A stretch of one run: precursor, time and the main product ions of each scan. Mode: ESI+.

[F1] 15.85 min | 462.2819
strong (>30%): 361.2145 444.1894 445.2717
medium (5-30%): 326.2190 345.2150 362.3238 389.2910 406.2207 416.2977 427.2717

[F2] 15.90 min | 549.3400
strong (>30%): 184.0251
medium (5-30%): 184.9879 313.2231 531.3183 532.3864
weak (<5%): 506.2367

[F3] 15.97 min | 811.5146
strong (>30%): 296.1671 484.3832 528.4066 572.4435 660.5018 720.5203
medium (5-30%): 340.2200 440.3438 515.3632 677.4601

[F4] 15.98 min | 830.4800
strong (>30%): 283.0253 285.0314 291.1692 335.2211 812.4769 813.4548
medium (5-30%): 247.1122 292.1727 329.0487 687.4017

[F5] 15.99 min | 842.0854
strong (>30%): 339.9666 468.0446 825.0504
weak (<5%): 439.9818 486.0217

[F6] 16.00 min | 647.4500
strong (>30%): 291.2006 587.4423 630.4260 631.4402
medium (5-30%): 191.0444 235.0714 247.1682 279.1069 335.2121 505.2572

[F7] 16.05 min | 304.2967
strong (>30%): 122.0165 212.1994 256.2376 286.2265 287.1005
medium (5-30%): 91.1246 233.2122 242.2410 248.1865 285.2606

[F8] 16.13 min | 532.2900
strong (>30%): 390.2537 391.2411
medium (5-30%): 389.2869
weak (<5%): 270.1809 486.3351

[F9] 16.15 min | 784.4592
strong (>30%): 283.0269 291.1894 335.2103 641.3024 767.4016
medium (5-30%): 194.9836 238.9966 247.1486 317.2061 327.0542

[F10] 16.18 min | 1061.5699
strong (>30%): 390.2617 530.3363 531.3254 532.3170
medium (5-30%): 389.3080 391.2598
weak (<5%): 269.2277

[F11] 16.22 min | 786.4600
strong (>30%): 285.0428 291.1826 335.2070 768.4529 769.4619
medium (5-30%): 183.9980 247.1437 283.0088 292.1807 643.2954

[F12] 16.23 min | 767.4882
strong (>30%): 296.1476 340.2042 440.3241 471.3373 484.3665 528.3947 616.4257 676.4741
medium (5-30%): 384.2418 633.3933

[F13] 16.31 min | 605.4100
strong (>30%): 461.2429 587.4182 588.4156
medium (5-30%): 235.0903 279.1267 291.2170 292.2112 335.2518 336.2613 462.2362

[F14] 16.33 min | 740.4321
strong (>30%): 283.0276 291.1945 335.2168 597.2715 723.4541
medium (5-30%): 150.9220 194.9718 238.9726 247.1301 327.0443

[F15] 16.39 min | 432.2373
strong (>30%): 279.1926 361.2703
medium (5-30%): 159.0651 233.1503 280.1958 299.3132 315.2292 317.2441 331.2242 362.2733

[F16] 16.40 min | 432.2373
strong (>30%): 361.2651 414.2833 415.2385
medium (5-30%): 279.1810 288.2801 299.3496 317.2554 320.9195 362.2476 413.3614

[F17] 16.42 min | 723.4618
strong (>30%): 296.1652 340.1997 440.3284 471.3167 484.3489 572.4271 632.4600 706.4749
medium (5-30%): 427.2180 515.3632

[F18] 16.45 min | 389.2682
strong (>30%): 103.0168 203.1010 269.1957 333.1476 351.2045 353.2092 371.2478
medium (5-30%): 352.1967 370.3934 372.2198

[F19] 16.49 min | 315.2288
strong (>30%): 117.0376 133.0233 165.0327 209.0569 245.1151 297.1608
medium (5-30%): 177.0744 187.0714 193.1325 227.0623

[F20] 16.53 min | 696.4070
strong (>30%): 150.9402 283.0369 291.1790 335.1938 553.2366 679.4030
medium (5-30%): 194.9734 238.9930 247.1360 327.0551

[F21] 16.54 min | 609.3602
strong (>30%): 609.3572
weak (<5%): 91.0574 135.0799 184.0730

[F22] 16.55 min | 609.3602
strong (>30%): 355.1221 502.9191 553.3669 563.4846 591.4731 592.4495
medium (5-30%): 365.2249 429.3184 581.3355 600.5901

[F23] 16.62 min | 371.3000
strong (>30%): 227.0870 228.0932 354.2528
medium (5-30%): 315.1451 353.2852 355.0535
weak (<5%): 259.1191

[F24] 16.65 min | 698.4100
strong (>30%): 285.0561 291.1806 555.2491 681.4081
medium (5-30%): 152.9438 247.1357 329.0842 335.3007 600.3560 680.5946

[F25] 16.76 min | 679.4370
strong (>30%): 296.1618 340.2146 440.3323 471.3547 515.3585 528.4017 588.4290 662.4600
medium (5-30%): 427.3247 616.4527

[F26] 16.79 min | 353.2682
strong (>30%): 227.0727 297.1257 335.1985
medium (5-30%): 133.0420 291.2270 295.2425 307.1709 315.2084 325.2440 336.3393

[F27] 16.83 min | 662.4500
strong (>30%): 291.2112 519.3263 645.4711
medium (5-30%): 235.0850 247.1847 249.0991 279.1221 293.1455 305.2062 335.2548

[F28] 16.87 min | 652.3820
strong (>30%): 150.9467 283.0442 291.1884 335.1983 509.2123 635.3669
medium (5-30%): 183.9973 209.0338 259.1212 327.0662

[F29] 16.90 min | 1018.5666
strong (>30%): 777.5389 833.6063 1000.4655 1001.6179
medium (5-30%): 493.3573 549.3803 797.5447 825.3617 933.6565 982.5881

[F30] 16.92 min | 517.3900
strong (>30%): 499.3896 500.3606
medium (5-30%): 373.1659 374.1754
weak (<5%): 209.0670 235.0894 335.2202 461.2622 501.0140

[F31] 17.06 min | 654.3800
strong (>30%): 152.9568 285.0447 291.1881 335.2060 510.2350 511.2310 636.3969 637.3802
medium (5-30%): 150.9438 283.0442

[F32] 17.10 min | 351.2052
strong (>30%): 351.2053
medium (5-30%): 281.1276 315.2289
weak (<5%): 233.1507 245.1506 269.1272 333.2197 333.2787 334.2820

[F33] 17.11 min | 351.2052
strong (>30%): 281.1099 315.2072 333.2355 334.2652
medium (5-30%): 226.1422 295.1366 309.1911 323.2565 332.2797
weak (<5%): 305.2084

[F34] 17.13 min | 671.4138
strong (>30%): 615.3767 653.4656
medium (5-30%): 237.0773 259.1061 293.0840 323.1263 379.1979 395.2061 633.3748 635.5092

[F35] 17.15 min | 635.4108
strong (>30%): 296.1940 340.2147 441.3434 471.3458 484.3716 544.4243
medium (5-30%): 396.3079 427.3460 572.4005 618.4291

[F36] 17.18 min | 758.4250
strong (>30%): 493.2730 741.3287
medium (5-30%): 184.0162 289.1489 573.4186
weak (<5%): 339.9706 529.4512 723.5474 739.8073 742.0429

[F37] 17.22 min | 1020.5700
strong (>30%): 778.4735 779.5321 835.5905 1003.5884
medium (5-30%): 493.3746 494.3890 495.2986 549.5358 550.4227 834.6017

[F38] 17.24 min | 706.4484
strong (>30%): 689.4491
medium (5-30%): 184.0027 235.0719 305.1653 349.2362 549.2855 615.3377 633.3895 671.4443 688.4487

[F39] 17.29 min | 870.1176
strong (>30%): 496.0665
medium (5-30%): 339.9554 514.0287 853.1224

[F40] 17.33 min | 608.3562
strong (>30%): 283.0462 465.1761 591.3735
medium (5-30%): 150.9713 165.0463 209.0753 253.0514 291.1954 327.0739 335.2322

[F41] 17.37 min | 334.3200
strong (>30%): 285.2982 334.3219
medium (5-30%): 122.0814 184.0689

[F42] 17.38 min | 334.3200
strong (>30%): 122.0653 285.3010 315.3242
medium (5-30%): 123.0659 284.3066 286.2839
weak (<5%): 74.0863 289.3004 297.3172 316.2992

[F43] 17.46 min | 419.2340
strong (>30%): 345.2397
medium (5-30%): 245.1512
weak (<5%): 98.9412 363.1741

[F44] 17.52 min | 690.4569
strong (>30%): 599.3759 617.3534
medium (5-30%): 561.3386 655.4298 673.4319
weak (<5%): 543.4075 672.5101

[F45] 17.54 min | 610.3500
strong (>30%): 467.1955 593.3524
medium (5-30%): 152.9330 165.0343 209.0421 285.0440 291.2038 335.2112 466.2246 592.3477

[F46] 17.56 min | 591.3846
strong (>30%): 296.1602 427.2780 440.3456 515.3266
medium (5-30%): 239.1075 383.2675 457.2769 485.3590 528.3519 574.3754

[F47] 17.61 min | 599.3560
strong (>30%): 437.2419 543.3032
medium (5-30%): 221.0797 347.2019 395.2320 581.2300 582.3787
weak (<5%): 305.1136 323.1761 554.3867

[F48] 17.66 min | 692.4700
strong (>30%): 563.3221 601.3744 619.3774 657.4449 674.5635 675.4386
medium (5-30%): 183.9930 545.3836 578.2977 618.4014

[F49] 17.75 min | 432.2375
strong (>30%): 414.2633 415.2241
medium (5-30%): 299.2780 312.2676 317.2331 320.9079 322.8983 361.2449 376.2616 413.3187

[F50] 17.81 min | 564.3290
strong (>30%): 421.1634
medium (5-30%): 150.9506 209.0905 283.0745 291.2225 335.2448 547.3311
weak (<5%): 165.0425 239.0430 327.0938

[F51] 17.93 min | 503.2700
strong (>30%): 362.2845 403.1678 459.2845 467.3019 485.3422 486.3764
medium (5-30%): 361.2582 427.3035 447.2173 460.2411

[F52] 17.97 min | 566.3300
strong (>30%): 121.0647 153.0125
medium (5-30%): 147.0800 151.0155 165.0908 247.2051 291.2318
weak (<5%): 109.0228 152.0183 197.0390

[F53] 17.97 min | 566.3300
strong (>30%): 423.1359
medium (5-30%): 152.9229 209.0236 285.0237 291.1641 335.1942 422.1613 549.2764
weak (<5%): 165.0130 329.0850

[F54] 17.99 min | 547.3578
strong (>30%): 378.2277 383.2994 396.3101 441.3472 471.3282 484.3507
medium (5-30%): 399.2539 413.2621 424.3295 530.3656

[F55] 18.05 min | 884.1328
strong (>30%): 510.1110
medium (5-30%): 339.9923 528.0867 867.0861
weak (<5%): 482.1075

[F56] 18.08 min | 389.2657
strong (>30%): 315.2162
medium (5-30%): 129.0585 315.8546 319.1681 333.1674 343.2064

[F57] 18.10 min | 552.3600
strong (>30%): 184.0732 185.0769
medium (5-30%): 120.9661 164.0081 186.0777 389.3047 411.2862 509.2635

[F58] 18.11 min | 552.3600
strong (>30%): 184.0345 185.0258 509.2758
medium (5-30%): 163.9579 186.0251 411.2900 429.3031 534.3140
weak (<5%): 510.0510

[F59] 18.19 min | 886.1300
strong (>30%): 340.0046 342.0001
medium (5-30%): 125.0959 281.2066 341.0072 344.6660 417.7635 570.3074 779.7064 874.7218

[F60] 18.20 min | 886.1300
strong (>30%): 510.1055 512.0906
medium (5-30%): 339.9761 342.0071 511.0864 528.0605 530.0881 574.3842 867.5931 868.9859

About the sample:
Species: Homo sapiens
Instrument: LTQ Orbitrap Velos
Preparation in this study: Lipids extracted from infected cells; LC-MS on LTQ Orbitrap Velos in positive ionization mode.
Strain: 2B4
Treatment: icSARS-CoV delta ORF6 mutant infection
Dose: MOI 5
Method: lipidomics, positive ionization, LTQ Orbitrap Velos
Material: cells
Time: 24 h post-infection
Data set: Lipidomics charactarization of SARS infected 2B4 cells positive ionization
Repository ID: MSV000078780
